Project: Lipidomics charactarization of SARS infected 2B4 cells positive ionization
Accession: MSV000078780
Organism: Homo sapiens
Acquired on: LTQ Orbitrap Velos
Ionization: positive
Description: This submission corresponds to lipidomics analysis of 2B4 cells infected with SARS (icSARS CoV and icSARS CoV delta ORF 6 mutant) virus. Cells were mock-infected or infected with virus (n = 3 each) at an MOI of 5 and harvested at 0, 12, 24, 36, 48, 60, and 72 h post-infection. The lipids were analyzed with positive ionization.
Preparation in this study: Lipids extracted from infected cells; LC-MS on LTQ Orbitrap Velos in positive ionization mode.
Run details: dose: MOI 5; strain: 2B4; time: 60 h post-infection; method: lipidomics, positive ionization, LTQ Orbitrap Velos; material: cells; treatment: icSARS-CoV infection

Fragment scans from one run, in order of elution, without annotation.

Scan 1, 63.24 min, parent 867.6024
808.7050; 100% | 661.4597; 52% | 782.6052; 15% | 662.4667; 9% | 607.4081; 7% | 807.6769; 6% | 551.4261; 6% | 495.2498; 5% | 850.7526; 4% | 684.6539; 3% | 550.7683; 2% | 548.5696; 2% | 755.6186; 2% | 663.4402; 2% | 699.4351; 2% | 849.5908; 2% | 809.7230; 2% | 511.2935; 1% | 594.5699; 1% | 552.5154; 1% | 547.5083; 1% | 567.4708; 1% | 687.7537; 1% | 596.5757; 1% | 585.5338; 1% | 496.2995; 1%

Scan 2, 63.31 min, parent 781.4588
407.3947; 100% | 389.3695; 42% | 764.5016; 25% | 721.4995; 22% | 509.5470; 21% | 763.7642; 20% | 722.4960; 19% | 392.2759; 18% | 510.4743; 18% | 339.9802; 14% | 640.6053; 14% | 393.2446; 14% | 183.9966; 12% | 656.7057; 10% | 420.3119; 9% | 657.6559; 9% | 627.5803; 9% | 522.4515; 9% | 521.5215; 8% | 536.4995; 8% | 421.3876; 7% | 535.5537; 7% | 538.5829; 6% | 524.4922; 6% | 390.3117; 6% | 507.5410; 6% | 537.5660; 6% | 523.4720; 5% | 762.6326; 4% | 508.4638; 4% | 495.5485; 3% | 597.5191; 3% | 598.5259; 3% | 550.4903; 3% | 549.5513; 3% | 481.4794; 3%

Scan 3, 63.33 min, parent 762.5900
184.0043; 100% | 577.5348; 38% | 184.9915; 23% | 621.6328; 10% | 185.9950; 9% | 744.5394; 3% | 378.2363; 2%

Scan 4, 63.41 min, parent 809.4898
435.4636; 100% | 417.4568; 40% | 792.3972; 21% | 339.9447; 10% | 749.5175; 9% | 750.6168; 8% | 685.7993; 5% | 684.6770; 5% | 184.1469; 3% | 263.3141; 2% | 625.6858; 2% | 319.3766; 2% | 751.7322; 1% | 626.5498; 1% | 629.7859; 1% | 550.6825; 1%

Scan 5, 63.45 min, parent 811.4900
751.5663; 100% | 752.6640; 61% | 435.4778; 52% | 437.4739; 51% | 184.0277; 46% | 630.7146; 46% | 631.7117; 35% | 417.5027; 27% | 436.5071; 25% | 793.6378; 23% | 794.5628; 19% | 648.7277; 19% | 649.7689; 16% | 538.6036; 15% | 626.6907; 15% | 537.5223; 14% | 419.4589; 13% | 552.5978; 11% | 767.7681; 10% | 628.6691; 9% | 342.0781; 8% | 340.0783; 7% | 627.6009; 7% | 686.7591; 7% | 473.4153; 6% | 524.5759; 5% | 604.6643; 5% | 753.5168; 4% | 185.0423; 4% | 523.5266; 4% | 768.8242; 4% | 551.6479; 4% | 341.0327; 4% | 448.3575; 3% | 208.0672; 3% | 632.7283; 3%

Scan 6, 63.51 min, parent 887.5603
283.0185; 100% | 184.0730; 56% | 605.5495; 17% | 185.0764; 9% | 265.0083; 3% | 186.0776; 3% | 627.5354; 3% | 265.2529; 3% | 95.0855; 2% | 203.0532; 2% | 443.2484; 2% | 341.3069; 2% | 123.1163; 2% | 97.1008; 1% | 606.4214; 1% | 295.7181; 1% | 121.1012; 1% | 609.0034; 1%

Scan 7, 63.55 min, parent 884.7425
184.0176; 100% | 282.9884; 13% | 625.6057; 12% | 743.7183; 11% | 825.6443; 10% | 624.5612; 9% | 866.6569; 5% | 603.5887; 5% | 184.9076; 4% | 867.7795; 4% | 620.6395; 3% | 797.6736; 3% | 701.6771; 2% | 637.6068; 2% | 539.6237; 2% | 602.6214; 2% | 799.6223; 2% | 627.5191; 2% | 643.5885; 2% | 623.6486; 1% | 674.3210; 1% | 597.5964; 1% | 601.6523; 1% | 826.7131; 1% | 838.1474; 1% | 599.3434; 1% | 816.8821; 1% | 798.7486; 1% | 629.4421; 1%

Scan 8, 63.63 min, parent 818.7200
184.0279; 100% | 633.6021; 45% | 547.5042; 42% | 801.7593; 13% | 800.8744; 12% | 463.2429; 11% | 677.6965; 10% | 521.4921; 10% | 184.9748; 9% | 759.7031; 9% | 575.5381; 7% | 703.6100; 4% | 549.5851; 4% | 695.6595; 3% | 235.9787; 3% | 561.5659; 3% | 573.5555; 3% | 519.4461; 3% | 533.5453; 3% | 577.5544; 2% | 802.7610; 2% | 523.5706; 2% | 783.7535; 2% | 673.7051; 2% | 760.6198; 2% | 548.5748; 2% | 185.9814; 2% | 550.5327; 2% | 522.4860; 2% | 481.2780; 2% | 809.2303; 2% | 545.5436; 1% | 562.7335; 1% | 775.7034; 1% | 634.3647; 1% | 704.6143; 1%

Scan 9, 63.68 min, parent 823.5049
449.4377; 100% | 431.4269; 49% | 184.0025; 22% | 339.9395; 15% | 806.5095; 14% | 551.5154; 12% | 805.7911; 10% | 549.5165; 9% | 763.6024; 7% | 550.5629; 7% | 552.5522; 6% | 764.6731; 6% | 523.5588; 5% | 577.4937; 3% | 524.5936; 3% | 804.7664; 3% | 642.6940; 3% | 682.6300; 3% | 578.5975; 2% | 459.2393; 2% | 537.5703; 2% | 563.5731; 2% | 347.3323; 2% | 565.6000; 2% | 333.3318; 1% | 292.2714; 1% | 305.3092; 1% | 319.3622; 1% | 681.6929; 1% | 185.0185; 1% | 450.4491; 1% | 535.4969; 1% | 466.5395; 1% | 291.3466; 1% | 421.4692; 1% | 564.6405; 1%

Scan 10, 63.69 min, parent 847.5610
492.5181; 100% | 474.5228; 68% | 491.4946; 52% | 473.5278; 35% | 184.0109; 34% | 321.9376; 16% | 831.5856; 13% | 577.5456; 12% | 830.7163; 11% | 549.5452; 9% | 575.5402; 9% | 184.9926; 8% | 829.8443; 7% | 551.5291; 4% | 663.6094; 4% | 322.9489; 4% | 747.5561; 4% | 186.0031; 3% | 789.6492; 3% | 707.7250; 3% | 603.5980; 3% | 563.4860; 3% | 701.7739; 2% | 576.6070; 2% | 362.3546; 2% | 333.2879; 2% | 376.4434; 2% | 788.6293; 2% | 236.0154; 2% | 649.5162; 1% | 319.3511; 1% | 347.3411; 1% | 591.6288; 1% | 723.7402; 1% | 508.5264; 1% | 291.2656; 1%

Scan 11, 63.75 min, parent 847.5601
491.5130; 100% | 473.5147; 65% | 184.0094; 48% | 321.9478; 14% | 185.0090; 9% | 830.5770; 8% | 829.8560; 7% | 828.7689; 6% | 662.7148; 5% | 575.5291; 3% | 347.4243; 2% | 333.3060; 1% | 319.3069; 1% | 305.3730; 1% | 787.6711; 1% | 492.4115; 1% | 291.2975; 1% | 731.6578; 1% | 277.2797; 1% | 403.4223; 1% | 474.2103; 1% | 508.5858; 1% | 417.4690; 1% | 361.3621; 1% | 377.3902; 1% | 788.7028; 1%

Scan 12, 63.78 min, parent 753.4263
379.3542; 100% | 392.2877; 75% | 393.3036; 66% | 361.3069; 50% | 735.7271; 40% | 736.5928; 27% | 362.2429; 20% | 339.9984; 17% | 364.2928; 14% | 612.5864; 12% | 710.6476; 11% | 709.5932; 9% | 496.4514; 9% | 390.2433; 8% | 365.2609; 8% | 482.5026; 8% | 253.9693; 8% | 480.5251; 8% | 481.5043; 7% | 734.8423; 6% | 508.4566; 6% | 479.4207; 5% | 536.5215; 5% | 510.5779; 5% | 453.4415; 4% | 578.5686; 4% | 255.0268; 4% | 454.4699; 3% | 694.5585; 3% | 628.5741; 3% | 507.5698; 3% | 535.5244; 3% | 655.3774; 3% | 389.4101; 3% | 693.4450; 3% | 494.5084; 3%

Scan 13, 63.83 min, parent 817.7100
184.0091; 100% | 800.7141; 20% | 799.6959; 17% | 632.5959; 14% | 676.6937; 13% | 184.9863; 6% | 758.5853; 5% | 548.5775; 5% | 546.5283; 4% | 759.6149; 4% | 782.7579; 4% | 522.4969; 3% | 550.5151; 3% | 572.5082; 3% | 576.5192; 3% | 801.7246; 2% | 505.2595; 2% | 547.5136; 2% | 521.4661; 2% | 235.9613; 2% | 544.4561; 2% | 545.4695; 2% | 574.6386; 2% | 496.5079; 2% | 691.5793; 2% | 518.4732; 2% | 634.6628; 2% | 549.5122; 1% | 186.1023; 1% | 543.5040; 1% | 757.6918; 1% | 600.5835; 1% | 703.5491; 1% | 575.6084; 1% | 655.8099; 1% | 520.5546; 1%

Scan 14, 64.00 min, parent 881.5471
507.5653; 100% | 864.5624; 74% | 863.7424; 8% | 821.6888; 4% | 184.0060; 3% | 621.5325; 3% | 822.6784; 2% | 581.3991; 1% | 865.3263; 1%

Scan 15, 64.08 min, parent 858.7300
184.0142; 100% | 717.7361; 53% | 282.9797; 14% | 841.7235; 7% | 599.5220; 6% | 185.0355; 6% | 696.7030; 6% | 673.5689; 6% | 771.6169; 5% | 577.5804; 4% | 840.8085; 3% | 561.6041; 3% | 799.6732; 3% | 674.5796; 2% | 587.5477; 2% | 840.0821; 2% | 601.6210; 2% | 675.7361; 2% | 772.6133; 2% | 594.6095; 1% | 474.3630; 1% | 559.5341; 1% | 617.5680; 1% | 575.6140; 1% | 802.8498; 1% | 603.5858; 1%

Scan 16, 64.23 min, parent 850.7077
577.5263; 100% | 850.7198; 85% | 833.6411; 80% | 551.5347; 72% | 791.6160; 36% | 579.6273; 36% | 709.6535; 35% | 815.6999; 31% | 832.3726; 24% | 184.0208; 22% | 792.7510; 18% | 651.5390; 16% | 549.6349; 15% | 563.5781; 14% | 565.5514; 10% | 605.5013; 9% | 790.4288; 9% | 665.6053; 9% | 782.5249; 9% | 550.5297; 8% | 578.5975; 8% | 521.4876; 8% | 591.6618; 7% | 763.5040; 7% | 576.6039; 7% | 593.6294; 7% | 575.5425; 6% | 768.6370; 5% | 623.6133; 5% | 552.5156; 4% | 764.5687; 4% | 597.6006; 4% | 834.4748; 4% | 537.5350; 4% | 719.7092; 4% | 523.5689; 3%

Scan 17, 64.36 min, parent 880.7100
821.6870; 100% | 535.4678; 64% | 183.9969; 26% | 863.8132; 24% | 621.6137; 13% | 579.6301; 9% | 595.6279; 8% | 607.6398; 8% | 635.6311; 7% | 286.9954; 5% | 739.7053; 4% | 311.2184; 4% | 609.6325; 4% | 822.6003; 3% | 293.2312; 3% | 581.5114; 3% | 455.2562; 3% | 697.7556; 3% | 675.7133; 3% | 862.7824; 3% | 820.9936; 3% | 511.3483; 3% | 536.0939; 2% | 793.6086; 2% | 561.5621; 2% | 713.5059; 2% | 283.0638; 2% | 605.5753; 2% | 837.7766; 2% | 795.6822; 2% | 637.5058; 2% | 657.5771; 2% | 625.5789; 2% | 794.5434; 1% | 593.7994; 1% | 599.6943; 1%

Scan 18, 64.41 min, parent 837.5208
463.4785; 100% | 445.4827; 51% | 820.3849; 12% | 339.9943; 11% | 652.6689; 3% | 778.7703; 2% | 464.3836; 2% | 347.3633; 2% | 361.3627; 1% | 333.3863; 1% | 319.3794; 1%

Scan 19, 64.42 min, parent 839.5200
465.4934; 100% | 463.5015; 94% | 464.4922; 60% | 445.5118; 49% | 447.5194; 48% | 822.4997; 36% | 446.5190; 33% | 654.6171; 26% | 780.7651; 26% | 779.6454; 16% | 339.9893; 13% | 341.9932; 8% | 349.4318; 7% | 658.7010; 7% | 565.6309; 5% | 566.5574; 5% | 653.6577; 5% | 781.5138; 5% | 677.7818; 4% | 564.5156; 4% | 659.8484; 4% | 820.8185; 4% | 333.4003; 3% | 754.6357; 3% | 340.9809; 3% | 552.6121; 3% | 579.6166; 3% | 321.0716; 3% | 444.7951; 2% | 676.6881; 2% | 195.2112; 2% | 348.4154; 2% | 480.6524; 2% | 551.6458; 2% | 253.2392; 2% | 462.4717; 2%

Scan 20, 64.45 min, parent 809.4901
435.4412; 100% | 749.5309; 69% | 750.5432; 52% | 417.4167; 42% | 183.9844; 35% | 538.4755; 20% | 792.6440; 19% | 537.4918; 19% | 684.6862; 18% | 339.9799; 13% | 625.5602; 11% | 791.8520; 11% | 685.7066; 9% | 550.5839; 9% | 536.4514; 9% | 628.5881; 9% | 626.5953; 8% | 549.5085; 8% | 535.4384; 8% | 509.4821; 6% | 524.5724; 6% | 523.5287; 5% | 790.6638; 5% | 552.6154; 5% | 564.5609; 5% | 563.4769; 5% | 629.7048; 4% | 510.4964; 4% | 521.4573; 3% | 551.5150; 3% | 185.0276; 3% | 655.6918; 3% | 522.4814; 3% | 646.7222; 3% | 765.7101; 3% | 647.7587; 3%

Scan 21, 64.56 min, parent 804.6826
184.0406; 100% | 522.5746; 30% | 605.6246; 30% | 786.7988; 24% | 521.5774; 8% | 540.6016; 7% | 787.7245; 7% | 549.5329; 6% | 533.5187; 5% | 619.6320; 5% | 547.5223; 5% | 535.5754; 4% | 184.8525; 4% | 663.6869; 4% | 745.5569; 4% | 420.3764; 4% | 520.6041; 4% | 523.5708; 3% | 566.5725; 3% | 577.6087; 2% | 507.6174; 2% | 548.5675; 2% | 385.3464; 2% | 746.5346; 2% | 559.5271; 2% | 769.7795; 2% | 563.5845; 2% | 531.4872; 2% | 561.4945; 1% | 519.5916; 1% | 505.5970; 1% | 621.5975; 1% | 339.3904; 1%

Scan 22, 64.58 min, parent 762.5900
184.0287; 100% | 577.5775; 50% | 185.0079; 23% | 186.0141; 10% | 621.7025; 5% | 378.2617; 3% | 744.6133; 2% | 497.4030; 1%

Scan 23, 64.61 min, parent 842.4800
184.0730; 100% | 842.4783; 17% | 451.4152; 16% | 95.0854; 7% | 523.4703; 6% | 236.0302; 5% | 109.1011; 4% | 294.3143; 4% | 495.4478; 3% | 285.2401; 3% | 715.7617; 3% | 179.9251; 3% | 230.7571; 3% | 704.6499; 3% | 255.0762; 3% | 121.1002; 3% | 187.1458; 3% | 127.9763; 3% | 268.1992; 3% | 406.3658; 3% | 125.9496; 3% | 240.7651; 3% | 370.3627; 2%

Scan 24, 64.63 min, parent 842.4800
825.7457; 100% | 523.4760; 90% | 392.2562; 63% | 521.5155; 42% | 824.7111; 33% | 597.5097; 33% | 451.3994; 32% | 184.0052; 28% | 420.3365; 27% | 575.5320; 26% | 569.4512; 25% | 577.5134; 25% | 476.3961; 20% | 495.4337; 19% | 657.6224; 17% | 465.4755; 16% | 466.5426; 14% | 783.6884; 13% | 625.5192; 12% | 823.8871; 12% | 782.7552; 12% | 423.4023; 11% | 504.4455; 11% | 447.4918; 10% | 285.1748; 9% | 549.4296; 9% | 313.2191; 8% | 807.7678; 8% | 448.4043; 8% | 390.2692; 8% | 571.5865; 7% | 464.5020; 7% | 656.6636; 7% | 599.6239; 7% | 701.8555; 6% | 727.5083; 5%

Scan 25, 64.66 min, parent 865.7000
197.0118; 100% | 806.6917; 82% | 833.7007; 61% | 847.7095; 46% | 783.6006; 36% | 198.0278; 35% | 834.7903; 32% | 669.6559; 31% | 848.5515; 18% | 769.7202; 17% | 681.7224; 17% | 809.7008; 16% | 715.6359; 15% | 755.6766; 15% | 668.7584; 14% | 509.2187; 14% | 491.5385; 14% | 680.7645; 13% | 741.7480; 13% | 795.7401; 13% | 667.7003; 13% | 654.6486; 12% | 822.7115; 12% | 782.6970; 11% | 613.6498; 11% | 473.4961; 11% | 655.7120; 10% | 673.6995; 10% | 727.6385; 9% | 780.6564; 9% | 659.5723; 9% | 823.7720; 8% | 578.5869; 8% | 612.5997; 8% | 199.0657; 8% | 729.5871; 8%

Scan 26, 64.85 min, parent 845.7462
828.7640; 100% | 574.5423; 76% | 184.0304; 72% | 845.7349; 39% | 548.5112; 38% | 573.5455; 33% | 546.5159; 31% | 827.7449; 22% | 604.6113; 22% | 547.5508; 22% | 602.5933; 19% | 545.5182; 19% | 576.5981; 17% | 600.5654; 15% | 810.7040; 14% | 603.5817; 10% | 660.6664; 9% | 575.5434; 9% | 601.5759; 8% | 813.6829; 6% | 704.7342; 6% | 522.4899; 6% | 599.5688; 6% | 521.5228; 5% | 507.3274; 4% | 719.6619; 4% | 525.5997; 4% | 549.5578; 4% | 550.5363; 4% | 339.3043; 3% | 327.3200; 3% | 730.6718; 3% | 589.6475; 3% | 829.5013; 3% | 185.0813; 3% | 585.4600; 3%

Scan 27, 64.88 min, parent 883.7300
866.7433; 100% | 883.7228; 71% | 623.5239; 65% | 824.7779; 35% | 184.0712; 31% | 865.8439; 31% | 536.5452; 29% | 282.9428; 27% | 562.5386; 22% | 601.6255; 19% | 624.6237; 18% | 638.6219; 14% | 612.5425; 14% | 798.6754; 13% | 535.6161; 13% | 796.5996; 11% | 848.5113; 11% | 625.8082; 9% | 611.6516; 8% | 584.4953; 8% | 597.5616; 8% | 598.5543; 7% | 797.6624; 7% | 824.1541; 7% | 602.9044; 7% | 627.6722; 7% | 553.6199; 6% | 184.9771; 6% | 561.5342; 6% | 600.5227; 5% | 313.2532; 5% | 286.7418; 5% | 867.4235; 5% | 747.6708; 5% | 637.6388; 5% | 583.4293; 4%

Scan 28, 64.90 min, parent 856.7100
183.9985; 100% | 839.7466; 38% | 535.4844; 23% | 509.5149; 10% | 796.7743; 9% | 797.6227; 9% | 611.5148; 7% | 769.5332; 7% | 597.5473; 7% | 715.6973; 7% | 583.5097; 6% | 838.9960; 5% | 537.5573; 5% | 575.5902; 5% | 599.4695; 4% | 821.7382; 4% | 770.5428; 4% | 625.6213; 4% | 601.5517; 4% | 589.6044; 4% | 571.5334; 3% | 585.4725; 3% | 313.3086; 3% | 838.0253; 3% | 283.0096; 2% | 592.5532; 2% | 549.5703; 2% | 184.9241; 2% | 673.6907; 2% | 561.5065; 2% | 287.1704; 2% | 600.5883; 2% | 798.5826; 2% | 603.6678; 2% | 557.6227; 2% | 694.7111; 2%

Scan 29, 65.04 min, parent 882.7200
865.7609; 100% | 535.4775; 38% | 561.5058; 26% | 823.6971; 25% | 637.5512; 22% | 597.5279; 22% | 611.5126; 15% | 623.5793; 15% | 184.0082; 14% | 622.5554; 12% | 847.7426; 8% | 625.6210; 6% | 313.2814; 6% | 609.5072; 6% | 583.5640; 6% | 549.4611; 5% | 563.5975; 5% | 795.5987; 5% | 822.6501; 4% | 864.6801; 4% | 295.1855; 4% | 287.0368; 3% | 369.3206; 3% | 599.5815; 3% | 283.1246; 3% | 285.2737; 2% | 600.5807; 2% | 536.6039; 2% | 651.6268; 2% | 575.6003; 2% | 508.5612; 2% | 533.4954; 2% | 537.6063; 2% | 269.2047; 2% | 573.6486; 2% | 595.5850; 2%

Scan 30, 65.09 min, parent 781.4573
536.4965; 100% | 407.4207; 72% | 535.4953; 70% | 510.4934; 51% | 509.5012; 44% | 495.4579; 42% | 496.4470; 36% | 481.4439; 35% | 564.5115; 34% | 389.3828; 34% | 522.5088; 33% | 482.4282; 32% | 508.4700; 32% | 507.4619; 30% | 722.5172; 30% | 764.6777; 30% | 521.4547; 29% | 763.9720; 26% | 721.4992; 24% | 550.5789; 24% | 549.5203; 21% | 563.5969; 19% | 578.6152; 18% | 392.3226; 15% | 640.6173; 13% | 538.6044; 11% | 184.0266; 9% | 393.2696; 9% | 627.6586; 9% | 656.6901; 9% | 763.1642; 9% | 577.6268; 8% | 420.2905; 8% | 537.4929; 7% | 339.9428; 7% | 524.4681; 6%
